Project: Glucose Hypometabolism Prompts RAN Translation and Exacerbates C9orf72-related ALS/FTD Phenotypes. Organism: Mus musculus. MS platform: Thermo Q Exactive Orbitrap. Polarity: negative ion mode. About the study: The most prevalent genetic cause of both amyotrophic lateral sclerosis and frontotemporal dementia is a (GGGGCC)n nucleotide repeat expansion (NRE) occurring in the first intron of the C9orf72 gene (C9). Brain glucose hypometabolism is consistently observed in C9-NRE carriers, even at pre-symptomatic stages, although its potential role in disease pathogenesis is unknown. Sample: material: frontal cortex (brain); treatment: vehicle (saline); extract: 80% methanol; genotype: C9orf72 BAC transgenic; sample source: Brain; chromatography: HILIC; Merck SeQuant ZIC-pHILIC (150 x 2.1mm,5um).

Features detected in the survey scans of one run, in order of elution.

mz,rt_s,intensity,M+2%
409.011,713,2.4e4,-
415.041,715,7.7e4,-
364.052,715,4.1e4,-
351.005,715,3.3e4,-
117.075,715,3.1e4,-
221.060,716,1.2e5,-
350.055,716,5.1e4,-
221.066,716,5.0e4,-
71.014,717,2.2e5,-
156.912,717,8.5e4,-
337.041,717,4.6e4,-
253.050,718,1.4e5,-
157.014,718,6.9e4,-
384.078,718,4.0e4,-
418.075,719,2.1e5,-
368.036,721,2.4e5,-
178.044,721,1.5e5,-
122.025,722,1.8e5,-
137.035,722,1.3e5,-
123.009,722,1.3e5,-
96.009,722,1.2e5,-
426.042,722,1.1e5,-
273.966,722,9.5e4,-
154.999,722,6.7e4,-
272.008,722,6.4e4,-
196.023,723,2.4e5,-
427.065,723,1.4e5,-
387.044,723,1.3e5,-
158.082,723,1.2e5,-
157.014,723,5.7e4,-
385.128,723,5.4e4,-
498.075,725,2.6e5,-
70.030,725,1.8e5,-
122.024,727,2.1e5,-
568.099,727,1.6e5,-
113.044,728,1.0e5,-
623.052,729,7.7e4,-
116.934,729,6.8e4,-
158.046,729,5.3e4,-
96.993,730,7.8e4,-
127.040,730,6.9e4,-
154.014,731,2.4e5,-
122.025,731,2.1e5,-
613.139,731,1.4e5,-
125.900,731,6.5e4,-
110.036,731,5.8e4,-
242.080,731,5.7e4,-
131.035,733,2.8e5,-
96.009,733,8.6e4,-
231.098,733,8.2e4,-
384.078,733,7.1e4,-
156.912,733,6.9e4,-
144.030,733,6.3e4,-
171.139,733,5.5e4,-
137.003,733,5.2e4,-
364.052,733,1.8e4,-
161.045,734,1.8e5,-
283.264,734,1.1e5,-
233.030,734,7.8e4,-
260.089,734,7.2e4,-
228.028,734,5.4e4,-
159.066,734,5.2e4,-
642.083,734,4.7e4,-
260.023,734,4.5e4,-
261.073,734,3.7e4,-
188.056,734,3.3e4,-
239.034,735,1.7e5,-
201.025,735,1.5e5,-
187.025,735,5.7e4,-
803.104,735,5.4e4,-
151.051,735,5.4e4,-
174.289,735,5.3e4,-
258.038,735,4.8e4,-
393.053,735,4.7e4,-
163.040,735,4.1e4,-
372.970,735,3.9e4,-
246.968,735,3.9e4,-
324.945,735,3.6e4,-
122.033,735,3.3e4,-
129.092,735,3.2e4,-
142.996,735,3.2e4,-
628.055,736,8.6e4,-
522.087,736,7.8e4,-
141.030,736,5.3e4,-
159.030,736,4.8e4,-
164.035,736,4.4e4,-
467.035,736,4.0e4,-
168.030,736,3.9e4,-
132.982,736,3.8e4,-
86.025,736,3.7e4,-
391.021,736,3.1e4,-
165.030,736,2.6e4,-
302.533,738,2.3e5,-
366.067,738,1.3e5,-
232.979,738,6.5e4,-
278.026,738,5.5e4,-
154.062,738,4.4e4,-
544.070,738,3.1e4,-
239.140,738,3.0e4,-
134.025,738,2.6e4,-
102.056,739,2.5e5,-
231.027,739,9.7e4,-
192.023,739,6.5e4,-
369.022,739,5.5e4,-
618.085,739,5.4e4,-
200.056,739,5.3e4,-
155.035,739,3.8e4,-
215.993,739,3.6e4,-
203.067,739,3.2e4,-
128.040,739,3.1e4,-
112.015,739,3.0e4,-
374.049,739,2.2e4,-
331.984,740,2.3e5,-
294.000,740,6.4e4,-
199.001,740,6.0e4,-
253.050,740,5.7e4,-
189.004,740,4.7e4,-
110.985,740,4.1e4,-
150.020,740,3.6e4,-
125.047,740,3.1e4,-
100.985,740,2.9e4,-
127.997,740,2.0e4,-
163.051,740,1.9e4,-
202.036,741,8.0e4,-
127.003,741,7.2e4,-
125.900,741,6.6e4,-
523.998,741,5.6e4,-
257.176,741,3.3e4,-
173.082,741,3.3e4,-
115.015,741,3.0e4,-
149.945,741,2.3e4,-
205.071,741,2.3e4,-
192.066,741,2.2e4,-
158.910,741,2.1e4,-
151.026,741,2.0e4,-
307.007,743,2.0e5,-
266.967,743,1.4e5,-
542.993,743,6.7e4,-
459.031,743,4.0e4,-
149.024,743,3.6e4,-
254.034,743,3.6e4,-
704.051,743,3.4e4,-
364.944,743,3.4e4,-
96.959,743,2.6e4,-
99.045,743,2.4e4,-
288.996,744,2.6e5,-
369.994,744,2.1e5,-
237.988,744,1.4e5,-
268.983,744,9.0e4,-
286.981,744,5.2e4,-
165.040,744,4.6e4,-
322.000,744,4.3e4,-
138.980,744,4.1e4,-
99.020,744,3.6e4,-
424.965,745,2.4e5,-
224.023,745,1.9e5,-
448.911,745,5.7e4,-
173.057,745,5.6e4,-
386.973,745,4.4e4,-
219.062,745,4.0e4,-
546.888,745,3.0e4,-
138.031,745,3.0e4,-
113.061,745,2.9e4,-
158.925,746,1.6e5,-
586.853,746,1.5e5,-
485.101,746,1.5e5,-
198.918,746,1.4e5,-
404.052,746,1.1e5,-
496.863,746,7.1e4,-
608.836,746,6.6e4,-
187.001,746,5.5e4,-
782.807,746,4.0e4,-
316.868,746,3.9e4,-
270.986,746,3.6e4,-
522.942,746,3.5e4,-
73.233,746,3.0e4,-
139.980,746,2.6e4,-
134.943,748,1.5e5,-
398.886,748,1.0e5,-
684.831,748,7.9e4,-
242.047,748,7.8e4,-
141.019,748,6.5e4,-
392.904,748,5.8e4,-
232.902,748,5.8e4,-
254.958,748,4.7e4,-
185.082,748,4.4e4,-
517.998,748,4.1e4,-
130.039,748,3.6e4,-
490.881,748,3.2e4,-
240.970,748,3.1e4,-
120.038,749,2.6e5,-
96.995,749,2.4e5,-
420.021,749,1.8e5,-
195.019,749,1.5e5,-
140.976,749,1.2e5,-
96.975,749,9.0e4,-
117.026,749,6.6e4,-
175.946,749,5.6e4,-
226.012,749,5.3e4,-
176.998,749,5.0e4,-
184.061,749,4.0e4,-
330.879,749,3.3e4,-
89.046,749,3.2e4,-
202.072,749,3.2e4,-
179.976,749,2.3e4,-
538.818,749,1.7e4,-
252.018,750,2.4e5,-
194.872,750,6.4e4,-
293.056,750,3.3e4,-
428.856,750,3.0e4,-
234.007,750,2.9e4,-
432.951,750,2.8e4,-
414.857,750,2.2e4,-
96.964,751,7.7e4,-
308.057,751,6.6e4,-
190.018,751,6.4e4,-
363.037,751,5.8e4,-
652.755,751,5.5e4,-
397.889,751,3.7e4,-
236.978,751,3.4e4,-
96.976,751,3.4e4,-
163.015,751,3.0e4,-
137.986,751,2.9e4,-
204.999,751,2.2e4,-
103.040,753,1.5e5,-
135.045,753,7.0e4,-
289.115,753,6.3e4,-
127.003,753,6.2e4,-
102.028,753,5.3e4,-
95.025,753,4.3e4,-
96.961,753,4.1e4,-
342.983,753,3.2e4,-
706.812,753,3.1e4,-
160.061,753,3.0e4,-
252.992,754,1.7e5,-
116.985,754,1.5e5,-
510.859,754,1.2e5,-
302.056,754,7.2e4,-
189.051,754,6.8e4,-
454.976,754,6.1e4,-
198.959,754,5.6e4,-
436.827,754,2.8e4,-
291.027,754,2.5e4,-
242.080,754,2.2e4,-
284.267,754,2.1e4,-
256.902,754,2.0e4,-
125.900,755,5.5e4,-
153.019,755,5.3e4,-
251.996,755,4.1e4,-
116.983,755,4.0e4,-
146.984,755,3.9e4,-
261.038,755,3.4e4,-
287.995,755,3.1e4,-
92.975,755,2.7e4,-
158.127,755,2.6e4,-
238.892,755,2.4e4,-
314.993,755,2.4e4,-
238.981,755,2.4e4,-
135.945,756,1.1e5,-
157.087,756,6.3e4,-
312.977,756,4.2e4,-
128.039,756,3.2e4,-
534.804,758,7.2e4,-
197.895,758,4.7e4,-
152.996,758,3.1e4,-
630.818,758,2.9e4,-
89.027,758,2.9e4,-
89.046,758,2.6e4,-
129.031,758,2.4e4,-
119.069,758,2.3e4,-
728.795,758,2.1e4,-
185.118,758,1.9e4,-
170.997,759,1.6e5,-
279.566,759,9.9e4,-
304.991,759,8.4e4,-
156.066,759,5.7e4,-
632.781,759,4.0e4,-
194.900,759,3.2e4,-
273.002,759,2.9e4,-
138.031,759,2.4e4,-
192.067,759,1.9e4,-
432.856,760,9.4e4,-
172.025,760,4.4e4,-
137.940,760,4.3e4,-
364.944,760,2.8e4,-
244.023,760,2.4e4,-
286.963,760,2.3e4,-
119.069,760,2.3e4,-
178.884,760,2.2e4,-
148.040,760,1.8e4,-
116.035,762,2.8e5,-
572.789,762,2.3e4,-
123.045,762,1.9e4,-
124.051,762,1.9e4,-
177.019,762,1.9e4,-
125.900,763,5.5e4,-
158.910,763,2.4e4,-
165.055,763,1.8e4,-
172.098,763,1.8e4,-
96.994,764,5.2e4,-
458.853,764,4.0e4,-
505.040,764,2.6e4,-
484.987,765,9.2e4,-
299.863,765,7.3e4,-
241.059,765,6.4e4,-
474.812,765,5.0e4,-
454.838,765,4.6e4,-
250.145,765,3.1e4,-
199.001,765,2.3e4,-
508.932,765,2.1e4,-
518.819,765,1.9e4,-
426.914,765,1.9e4,-
239.023,765,1.8e4,-
121.041,765,1.7e4,-
435.119,767,2.4e5,-
160.025,767,1.8e5,-
136.033,767,1.1e5,-
314.065,767,9.4e4,-
446.976,767,6.6e4,-
139.007,767,6.0e4,-
147.946,767,5.0e4,-
506.968,767,2.5e4,-
497.055,767,2.5e4,-
533.096,767,2.3e4,-
408.991,767,2.1e4,-
330.953,767,1.8e4,-
394.846,768,1.9e5,-
532.841,768,4.3e4,-
367.010,768,2.3e4,-
319.043,769,2.0e5,-
352.890,769,1.3e5,-
417.020,769,6.1e4,-
434.864,769,4.7e4,-
412.857,769,2.3e4,-
168.066,769,1.9e4,-
378.886,771,2.7e4,-
331.984,772,5.6e4,-
472.823,772,2.8e4,-
328.937,772,2.8e4,-
236.903,773,1.7e5,-
139.004,773,5.6e4,-
256.910,773,5.0e4,-
274.872,773,4.6e4,-
202.943,773,4.0e4,-
220.046,773,3.4e4,-
256.917,773,3.0e4,-
395.845,773,2.7e4,-
127.997,773,2.1e4,-
205.035,773,1.9e4,-
204.938,773,1.7e4,-
523.057,775,6.1e4,-
296.869,775,5.1e4,-
454.813,775,3.0e4,-
190.036,775,2.3e4,-
173.957,775,1.8e4,-
240.018,776,2.2e5,-
392.857,776,1.2e5,-
374.846,776,1.2e5,-
332.890,776,1.1e5,-
315.879,776,6.9e4,-
255.913,776,6.7e4,-
208.018,776,6.6e4,-
356.861,776,4.5e4,-
390.954,776,4.2e4,-
316.877,776,4.1e4,-
253.924,776,4.0e4,-
88.988,776,3.6e4,-
358.887,776,3.1e4,-
229.954,776,3.0e4,-
372.858,776,2.5e4,-
235.913,776,2.5e4,-
166.014,776,2.4e4,-
452.824,776,2.3e4,-
337.995,776,2.0e4,-
171.030,776,1.7e4,-
330.901,777,2.5e5,-
234.914,777,2.2e5,-
312.891,777,2.2e5,-
408.879,777,6.9e4,-
272.924,777,6.8e4,-
350.901,777,6.3e4,-
336.887,777,5.6e4,-
390.868,777,5.6e4,-
410.868,777,5.2e4,-
426.889,777,3.7e4,-
434.813,777,3.2e4,-
161.009,777,3.0e4,-
313.890,777,2.8e4,-
470.834,777,2.7e4,-
294.880,777,2.3e4,-
176.035,777,2.3e4,-
356.898,777,2.1e4,-
242.991,777,2.0e4,-
209.019,777,1.9e4,-
194.906,779,1.0e5,-
348.912,779,6.7e4,-
271.034,779,4.8e4,-
260.975,779,4.0e4,-
272.883,779,3.5e4,-
346.947,779,3.4e4,-
